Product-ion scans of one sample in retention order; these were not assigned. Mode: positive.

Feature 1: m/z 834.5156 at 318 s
834.517 999
828.554 639
761.500 39
705.525 55
693.488 368
649.519 521
632.330 14
576.509 19
184.074 79

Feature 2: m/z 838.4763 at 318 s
838.477 781
834.518 999
828.552 360
780.539 30
693.487 546
649.518 823

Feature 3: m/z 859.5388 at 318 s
838.478 999
834.514 671
828.557 189
780.545 47
693.485 324
674.523 79
649.517 443
599.503 281
313.275 20
59.064 169

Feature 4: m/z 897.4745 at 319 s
876.549 412
859.555 485
838.468 45
834.530 21
599.504 999
313.274 48

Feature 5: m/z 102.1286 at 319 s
102.129 999
74.098 22
60.084 371
60.048 805
58.070 22
57.074 23

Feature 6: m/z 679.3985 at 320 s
670.467 299
653.443 999
621.346 71
519.370 44
385.296 40
119.086 90
59.063 84

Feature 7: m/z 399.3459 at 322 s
382.367 30
366.372 248
366.264 143
349.354 21
301.141 999
300.198 24
299.162 21
284.293 24
279.094 36
199.073 21
59.062 23

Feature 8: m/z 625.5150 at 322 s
625.518 999
399.320 32
399.258 51
382.375 15
366.374 156
366.262 66
366.222 35
349.337 32
339.288 97
301.140 697
299.170 17
279.095 26
203.181 18
147.119 20
59.062 27

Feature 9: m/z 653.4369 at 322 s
653.440 945
625.516 999
625.379 31
533.355 23
399.323 24
399.251 25
366.376 111
366.269 55
339.291 100
301.143 329
119.086 554
59.063 22

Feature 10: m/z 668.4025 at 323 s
653.438 999
651.385 201
625.516 670
625.431 21
625.354 25
595.339 32
595.316 27
533.349 33
399.328 21
366.371 61
366.260 37
339.290 57
301.142 190
159.081 42
119.086 57

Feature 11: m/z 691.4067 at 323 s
691.403 114
689.560 999
675.423 177
653.441 59
651.390 20
625.523 31
413.266 133
301.142 50
184.074 455

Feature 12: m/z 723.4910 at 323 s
691.569 297
691.406 193
689.562 999
675.426 156
653.438 49
625.521 29
413.266 260
301.142 85
185.075 34
184.073 270
71.063 30

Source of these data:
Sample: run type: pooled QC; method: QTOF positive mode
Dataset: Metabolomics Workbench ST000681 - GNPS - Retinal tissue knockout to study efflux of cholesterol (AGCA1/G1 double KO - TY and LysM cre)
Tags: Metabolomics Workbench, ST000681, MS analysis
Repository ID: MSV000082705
